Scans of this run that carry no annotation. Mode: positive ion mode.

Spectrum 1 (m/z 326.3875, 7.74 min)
|Mass|Int.|
|:-:|:-:|
|184.211|199|
|186.227|1920|
|187.231|311|
|251.087|61|
|326.387|10000|

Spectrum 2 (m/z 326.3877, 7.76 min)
|Mass|Int.|
|:-:|:-:|
|85.105|67|
|105.037|57|
|119.088|51|
|184.211|232|
|186.227|1669|
|187.230|227|
|326.387|10000|

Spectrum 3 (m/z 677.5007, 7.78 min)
|Mass|Int.|
|:-:|:-:|
|337.113|1399|
|338.115|197|
|365.145|2759|
|366.151|490|
|675.466|238|
|677.500|10000|

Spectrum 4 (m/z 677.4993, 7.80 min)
|Mass|Int.|
|:-:|:-:|
|337.113|1973|
|338.119|278|
|365.146|3638|
|366.150|739|
|675.436|203|
|677.500|10000|

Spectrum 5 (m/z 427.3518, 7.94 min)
|Mass|Int.|
|:-:|:-:|
|109.065|341|
|119.090|292|
|135.080|307|
|145.106|345|
|151.079|864|
|179.061|388|
|197.082|583|
|225.081|1159|
|381.314|437|
|427.350|10000|

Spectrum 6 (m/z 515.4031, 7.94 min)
|Mass|Int.|
|:-:|:-:|
|397.289|260|
|473.326|251|
|513.370|1594|
|515.405|10000|

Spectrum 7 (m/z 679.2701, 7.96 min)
|Mass|Int.|
|:-:|:-:|
|337.114|4817|
|338.117|944|
|365.145|10000|
|366.149|2144|
|367.151|383|
|677.498|5444|

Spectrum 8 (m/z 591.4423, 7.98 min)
|Mass|Int.|
|:-:|:-:|
|411.373|10000|
|412.377|2959|
|413.380|338|
|429.385|348|
|589.443|3826|
|591.448|309|

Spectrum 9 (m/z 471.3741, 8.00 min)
|Mass|Int.|
|:-:|:-:|
|113.028|356|
|121.104|433|
|137.136|347|
|147.117|1259|
|159.121|566|
|161.139|657|
|163.155|351|
|191.182|461|
|197.014|360|
|341.291|392|
|369.325|721|
|411.338|1378|
|412.343|725|
|427.333|420|
|453.346|780|
|469.346|570|
|471.377|10000|

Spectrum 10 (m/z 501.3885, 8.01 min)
|Mass|Int.|
|:-:|:-:|
|261.121|107|
|315.204|80|
|334.109|69|
|499.389|514|
|501.389|10000|

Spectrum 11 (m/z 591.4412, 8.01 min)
|Mass|Int.|
|:-:|:-:|
|411.373|9995|
|412.376|2681|
|413.383|493|
|429.379|336|
|589.444|10000|
|591.450|587|

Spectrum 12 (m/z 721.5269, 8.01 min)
|Mass|Int.|
|:-:|:-:|
|149.100|212|
|179.110|167|
|337.113|193|
|718.447|323|
|718.508|304|
|719.440|552|
|719.484|667|
|721.527|10000|

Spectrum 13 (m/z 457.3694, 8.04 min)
|Mass|Int.|
|:-:|:-:|
|95.089|331|
|121.101|233|
|133.104|240|
|135.121|327|
|137.133|256|
|159.115|286|
|161.138|260|
|173.137|355|
|175.151|361|
|187.153|371|
|193.161|305|
|203.148|312|
|215.149|307|
|403.349|478|
|421.358|3230|
|422.361|1037|
|437.354|897|
|438.354|465|
|439.370|995|
|440.367|353|
|455.364|6523|
|457.363|10000|

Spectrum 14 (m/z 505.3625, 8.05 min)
|Mass|Int.|
|:-:|:-:|
|156.085|175|
|159.118|143|
|321.238|160|
|337.175|267|
|377.215|202|
|501.384|186|
|502.394|2729|
|503.301|191|
|503.390|909|
|505.362|10000|

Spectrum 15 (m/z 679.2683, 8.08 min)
|Mass|Int.|
|:-:|:-:|
|337.113|4482|
|338.115|903|
|365.145|10000|
|366.150|2395|
|367.149|352|
|677.498|3982|

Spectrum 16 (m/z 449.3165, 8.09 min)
|Mass|Int.|
|:-:|:-:|
|121.103|278|
|149.061|245|
|321.248|225|
|362.264|293|
|435.369|393|
|447.314|704|
|449.315|10000|

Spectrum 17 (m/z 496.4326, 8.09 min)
|Mass|Int.|
|:-:|:-:|
|89.062|1923|
|133.089|3679|
|177.117|1288|
|261.114|1405|
|365.207|8179|
|366.203|2291|
|385.154|4514|
|386.158|1388|
|393.195|1957|
|439.211|1890|
|440.215|1973|
|441.220|10000|
|442.219|1722|
|493.344|7441|
|494.350|3010|
|494.578|5703|

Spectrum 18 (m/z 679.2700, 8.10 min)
|Mass|Int.|
|:-:|:-:|
|337.113|4873|
|338.117|1107|
|365.145|10000|
|366.148|2063|
|677.499|4702|

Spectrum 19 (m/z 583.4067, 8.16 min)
|Mass|Int.|
|:-:|:-:|
|89.062|188|
|133.090|298|
|177.132|204|
|267.163|401|
|389.258|183|
|483.380|334|
|581.365|418|
|581.396|348|
|583.408|10000|

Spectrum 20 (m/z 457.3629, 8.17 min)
|Mass|Int.|
|:-:|:-:|
|109.100|168|
|121.103|130|
|149.063|282|
|161.138|142|
|187.155|142|
|193.159|252|
|215.146|127|
|403.351|130|
|421.362|687|
|422.363|163|
|437.352|493|
|438.356|175|
|439.367|298|
|440.369|223|
|441.342|193|
|455.281|148|
|455.363|1703|
|457.362|10000|

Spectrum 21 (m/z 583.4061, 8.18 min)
|Mass|Int.|
|:-:|:-:|
|125.099|355|
|133.091|353|
|189.112|240|
|235.003|206|
|244.993|209|
|262.999|461|
|267.164|715|
|317.179|190|
|483.380|372|
|581.370|343|
|581.421|394|
|583.408|10000|

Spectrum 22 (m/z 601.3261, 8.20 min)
|Mass|Int.|
|:-:|:-:|
|159.021|114|
|177.033|275|
|179.072|1074|
|259.040|1136|
|315.104|3455|
|316.106|356|
|397.112|126|
|427.196|154|
|443.192|410|
|445.208|207|
|471.185|905|
|472.188|192|
|489.199|106|
|499.255|1000|
|500.259|236|
|501.271|430|
|502.274|125|
|527.250|1550|
|528.254|417|
|545.261|1525|
|546.267|432|
|601.326|10000|

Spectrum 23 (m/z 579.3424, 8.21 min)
|Mass|Int.|
|:-:|:-:|
|152.998|615|
|162.982|576|
|180.994|4080|
|199.004|955|
|216.995|666|
|219.010|845|
|235.005|3516|
|237.057|743|
|244.990|1956|
|263.001|10000|
|264.005|886|
|275.071|324|
|281.012|497|
|291.069|450|
|293.121|329|
|319.065|1434|
|337.078|360|
|375.129|493|
|393.141|384|
|449.205|689|

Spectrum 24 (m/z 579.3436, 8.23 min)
|Mass|Int.|
|:-:|:-:|
|152.998|533|
|162.983|719|
|180.994|4521|
|191.015|303|
|199.005|965|
|216.995|896|
|219.010|706|
|235.005|3298|
|236.009|307|
|237.057|910|
|244.990|1753|
|263.001|10000|
|264.005|811|
|275.073|342|
|281.012|374|
|291.070|442|
|319.065|1495|
|337.078|338|
|375.129|488|
|393.141|528|
|449.203|701|

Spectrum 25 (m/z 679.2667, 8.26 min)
|Mass|Int.|
|:-:|:-:|
|101.073|315|
|337.113|4536|
|338.117|786|
|365.144|10000|
|366.148|2266|
|367.153|379|
|581.259|313|
|677.437|479|

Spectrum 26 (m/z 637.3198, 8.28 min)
|Mass|Int.|
|:-:|:-:|
|147.119|558|
|239.050|373|
|325.206|566|
|337.032|2747|
|337.115|335|
|393.095|3870|
|394.100|818|
|469.130|729|
|525.191|2664|
|526.196|1171|
|581.256|10000|
|582.258|2961|
|583.262|649|
|637.320|3599|

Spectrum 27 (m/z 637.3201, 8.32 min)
|Mass|Int.|
|:-:|:-:|
|95.088|457|
|147.119|894|
|163.017|479|
|239.052|851|
|325.204|3330|
|326.205|479|
|337.033|2568|
|337.113|2010|
|338.116|404|
|393.096|3638|
|394.100|511|
|469.128|867|
|525.193|4048|
|526.200|1787|
|581.258|10000|
|582.257|3132|
|583.264|771|
|634.429|654|
|634.471|1005|
|635.447|766|
|637.320|5469|

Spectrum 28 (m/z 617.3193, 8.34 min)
|Mass|Int.|
|:-:|:-:|
|179.069|848|
|259.040|1249|
|269.141|2018|
|275.036|504|
|315.103|2710|
|317.179|1907|
|331.102|598|
|389.177|572|
|393.978|494|
|413.987|468|
|415.981|668|
|455.994|875|
|476.003|1306|
|477.996|1506|
|540.015|5166|
|543.251|504|
|558.033|1558|
|561.258|1071|
|613.934|800|
|614.438|675|
|615.441|1495|
|617.321|10000|

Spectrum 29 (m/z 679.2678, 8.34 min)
|Mass|Int.|
|:-:|:-:|
|337.112|5288|
|338.116|955|
|365.144|10000|
|366.148|2296|
|581.252|434|
|637.318|300|
|676.478|614|
|677.440|453|
|677.477|425|

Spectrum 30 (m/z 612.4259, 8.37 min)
|Mass|Int.|
|:-:|:-:|
|167.070|120|
|179.072|203|
|180.993|133|
|209.061|162|
|259.035|128|
|267.167|125|
|269.143|229|
|275.041|122|
|315.104|429|
|317.178|1077|
|389.179|236|
|417.245|142|
|515.252|223|
|543.243|144|
|561.256|137|
|609.352|286|
|609.427|234|
|609.920|233|
|610.402|190|
|612.427|10000|

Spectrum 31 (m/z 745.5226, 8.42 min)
|Mass|Int.|
|:-:|:-:|
|309.280|121|
|310.292|120|
|742.483|67|
|743.452|171|
|743.487|196|
|745.523|10000|

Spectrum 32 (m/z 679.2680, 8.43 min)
|Mass|Int.|
|:-:|:-:|
|309.284|1021|
|337.111|4878|
|338.117|956|
|365.144|10000|
|366.148|2289|
|677.483|436|

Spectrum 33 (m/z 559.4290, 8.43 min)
|Mass|Int.|
|:-:|:-:|
|261.148|544|
|557.392|528|
|559.429|10000|

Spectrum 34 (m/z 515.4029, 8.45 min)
|Mass|Int.|
|:-:|:-:|
|121.102|195|
|475.324|207|
|477.345|298|
|513.329|412|
|513.369|1216|
|515.403|10000|

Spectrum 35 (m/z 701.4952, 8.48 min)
|Mass|Int.|
|:-:|:-:|
|310.286|171|
|337.110|236|
|365.143|565|
|401.237|151|
|698.496|251|
|699.452|331|
|699.493|318|
|701.496|10000|

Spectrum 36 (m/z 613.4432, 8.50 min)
|Mass|Int.|
|:-:|:-:|
|125.100|73|
|309.286|70|
|315.158|73|
|317.178|724|
|319.195|70|
|427.376|84|
|610.433|71|
|610.717|77|
|611.418|2037|
|611.604|100|
|611.919|997|
|613.441|10000|

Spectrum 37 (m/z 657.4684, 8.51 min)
|Mass|Int.|
|:-:|:-:|
|581.346|179|
|655.456|413|
|657.468|10000|

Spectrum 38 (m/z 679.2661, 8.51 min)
|Mass|Int.|
|:-:|:-:|
|309.283|518|
|337.111|5469|
|338.116|988|
|365.143|10000|
|366.146|2225|
|367.153|327|
|677.456|459|

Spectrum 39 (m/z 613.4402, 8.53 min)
|Mass|Int.|
|:-:|:-:|
|317.177|1835|
|318.185|278|
|319.228|189|
|427.375|170|
|611.418|2303|
|611.925|1741|
|613.440|10000|

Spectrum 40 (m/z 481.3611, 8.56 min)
|Mass|Int.|
|:-:|:-:|
|478.358|423|
|479.346|446|
|481.360|10000|

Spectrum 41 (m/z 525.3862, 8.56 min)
|Mass|Int.|
|:-:|:-:|
|211.101|657|
|522.614|471|
|523.370|2356|
|523.605|296|
|525.385|10000|

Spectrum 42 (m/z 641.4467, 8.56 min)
|Mass|Int.|
|:-:|:-:|
|117.096|112|
|157.095|132|
|175.129|119|
|305.159|154|
|325.204|894|
|326.218|132|
|337.113|613|
|338.113|241|
|638.407|172|
|638.448|234|
|638.949|143|
|639.375|220|
|639.456|256|
|639.896|157|
|641.446|10000|

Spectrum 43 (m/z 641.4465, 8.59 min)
|Mass|Int.|
|:-:|:-:|
|157.107|130|
|186.127|95|
|305.165|123|
|325.206|771|
|326.207|140|
|337.111|500|
|371.247|87|
|389.263|90|
|447.319|126|
|563.388|116|
|621.435|102|
|639.420|201|
|639.480|140|
|641.447|10000|

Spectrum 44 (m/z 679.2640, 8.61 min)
|Mass|Int.|
|:-:|:-:|
|337.110|5029|
|338.114|1160|
|365.143|10000|
|366.147|2686|
|677.456|605|

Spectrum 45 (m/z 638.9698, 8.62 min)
|Mass|Int.|
|:-:|:-:|
|117.092|2319|
|325.206|10000|
|326.205|2529|
|337.112|9468|
|338.112|2832|
|389.262|2300|
|447.299|1501|
|621.431|1521|
|635.458|2167|
|636.448|1807|
|636.507|1483|
|637.450|4297|

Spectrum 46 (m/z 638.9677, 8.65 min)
|Mass|Int.|
|:-:|:-:|
|175.140|1467|
|325.204|10000|
|326.208|1260|
|337.110|6875|
|343.195|1323|
|365.146|1323|
|635.445|3765|
|636.463|1659|
|637.351|1562|
|637.448|2854|

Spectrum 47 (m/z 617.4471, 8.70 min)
|Mass|Int.|
|:-:|:-:|
|115.078|551|
|117.090|478|
|287.951|547|
|291.940|669|
|309.957|459|
|317.178|3125|
|318.182|570|
|331.958|761|
|351.966|719|
|353.960|424|
|373.978|405|
|393.977|1598|
|413.985|1449|
|415.978|1273|
|455.997|1323|
|457.992|746|
|475.999|1858|
|477.999|2871|
|540.016|10000|
|558.024|3499|
|614.419|478|
|615.435|1759|

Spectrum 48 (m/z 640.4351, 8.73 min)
|Mass|Int.|
|:-:|:-:|
|89.061|450|
|95.086|637|
|115.076|543|
|167.109|654|
|305.168|537|
|325.207|2155|
|326.211|508|
|337.114|2686|
|637.412|630|
|638.416|560|
|638.464|811|
|640.437|10000|

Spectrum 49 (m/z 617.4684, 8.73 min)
|Mass|Int.|
|:-:|:-:|
|108.090|361|
|115.080|418|
|317.177|3755|
|318.181|664|
|331.957|806|
|351.961|745|
|353.961|518|
|371.968|461|
|393.977|1129|
|395.972|668|
|413.981|1298|
|415.984|1236|
|416.967|457|
|433.991|372|
|455.994|1815|
|476.001|1562|
|478.000|3701|
|540.015|9863|
|558.029|3743|
|614.423|499|
|615.435|2230|
|617.470|10000|

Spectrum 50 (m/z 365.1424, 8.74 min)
|Mass|Int.|
|:-:|:-:|
|81.073|534|
|95.088|409|
|133.102|474|
|145.104|534|
|147.118|464|
|157.103|353|
|159.118|1054|
|243.105|1175|
|365.142|10000|

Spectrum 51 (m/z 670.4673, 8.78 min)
|Mass|Int.|
|:-:|:-:|
|117.094|141|
|157.108|166|
|325.204|203|
|365.140|297|
|505.344|158|
|621.429|87|
|667.424|269|
|667.523|300|
|668.433|156|
|668.474|198|
|670.468|10000|

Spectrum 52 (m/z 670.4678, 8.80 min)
|Mass|Int.|
|:-:|:-:|
|117.092|146|
|157.105|68|
|186.122|70|
|313.197|86|
|325.207|163|
|365.146|174|
|389.259|124|
|407.217|163|
|447.296|100|
|563.391|89|
|667.417|208|
|667.447|242|
|667.524|392|
|668.416|146|
|668.534|149|
|670.467|10000|

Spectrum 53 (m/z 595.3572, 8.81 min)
|Mass|Int.|
|:-:|:-:|
|261.134|219|
|465.212|244|
|539.297|1058|
|540.288|252|
|592.406|257|
|592.431|280|
|593.346|394|
|593.410|399|
|593.447|381|
|595.358|10000|

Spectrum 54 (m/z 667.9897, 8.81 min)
|Mass|Int.|
|:-:|:-:|
|117.092|4360|
|157.105|4256|
|175.137|6770|
|186.127|7180|
|325.206|6205|
|331.214|6410|
|337.111|5126|
|365.139|7489|
|389.263|6000|
|447.298|6921|
|505.344|8410|
|664.477|9691|
|665.405|6356|
|665.467|10000|
|666.457|4975|

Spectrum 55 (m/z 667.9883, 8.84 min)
|Mass|Int.|
|:-:|:-:|
|175.137|3431|
|186.127|3431|
|325.203|3942|
|337.100|3866|
|365.142|10000|
|389.261|4268|
|407.213|7811|
|447.309|4924|
|621.437|4377|
|664.422|2919|
|664.464|5218|
|665.468|6641|
|665.511|6421|
|666.480|3174|

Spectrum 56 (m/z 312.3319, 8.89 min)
|Mass|Int.|
|:-:|:-:|
|88.078|435|
|105.034|3269|
|115.965|484|
|116.974|909|
|135.079|506|
|139.986|1121|
|149.061|10000|
|312.332|7349|

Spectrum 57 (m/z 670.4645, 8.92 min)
|Mass|Int.|
|:-:|:-:|
|133.090|270|
|169.019|333|
|197.009|456|
|215.023|298|
|325.206|470|
|326.206|355|
|365.144|741|
|407.211|832|
|505.349|281|
|667.430|811|
|667.497|544|
|668.428|853|
|670.466|10000|

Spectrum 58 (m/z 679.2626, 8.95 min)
|Mass|Int.|
|:-:|:-:|
|117.092|310|
|337.111|4565|
|338.114|1075|
|365.142|10000|
|366.145|2159|
|677.427|378|

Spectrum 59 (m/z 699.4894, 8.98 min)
|Mass|Int.|
|:-:|:-:|
|117.092|233|
|157.109|75|
|175.137|140|
|215.147|79|
|331.214|81|
|337.113|137|
|389.257|98|
|401.226|75|
|402.239|75|
|447.295|163|
|459.334|81|
|505.335|144|
|563.389|126|
|619.415|85|
|679.474|92|
|697.474|242|
|699.487|10000|

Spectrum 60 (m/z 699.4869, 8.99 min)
|Mass|Int.|
|:-:|:-:|
|117.089|88|
|157.104|112|
|175.138|65|
|177.120|63|
|186.128|140|
|233.179|81|
|337.111|113|
|389.254|96|
|401.238|134|
|447.297|165|
|505.339|129|
|563.385|85|
|679.466|80|
|697.429|104|
|697.530|95|
|699.487|10000|

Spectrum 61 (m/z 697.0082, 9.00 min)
|Mass|Int.|
|:-:|:-:|
|117.094|9507|
|157.107|6099|
|175.129|4351|
|186.126|9731|
|215.145|3857|
|313.200|3677|
|331.222|3633|
|337.104|3857|
|371.250|4170|
|389.260|8608|
|401.235|4619|
|447.300|6548|
|459.327|4304|
|505.346|9731|
|563.392|4932|
|621.428|5068|
|679.466|4216|
|693.464|5469|
|693.509|4619|
|694.483|3677|
|695.426|5024|
|695.479|10000|

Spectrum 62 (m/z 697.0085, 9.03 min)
|Mass|Int.|
|:-:|:-:|
|117.090|5039|
|175.135|6108|
|186.126|6519|
|331.211|3689|
|337.101|3936|
|389.257|6108|
|401.233|3975|
|447.305|7417|
|448.297|4712|
|505.348|6968|
|563.392|7007|
|621.415|3853|
|693.473|9224|
|694.472|10000|
|695.481|8687|

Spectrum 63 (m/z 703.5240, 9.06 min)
|Mass|Int.|
|:-:|:-:|
|117.072|375|
|131.088|350|
|355.306|731|
|365.140|1842|
|384.332|10000|
|385.336|2764|
|386.343|446|
|401.360|4500|
|402.363|2008|
|665.609|3491|
|666.613|2106|
|667.616|371|
|699.483|908|
|699.989|7412|
|700.491|5591|
|700.992|1984|
|701.510|1227|

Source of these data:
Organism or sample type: Homo sapiens
Instrument: maXis
Preparation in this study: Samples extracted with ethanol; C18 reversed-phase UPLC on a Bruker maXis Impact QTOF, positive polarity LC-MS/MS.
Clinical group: healthy late preterm infant
Method: C18 RP-UPLC maXis Impact positive mode
Material: skin swab
Accession: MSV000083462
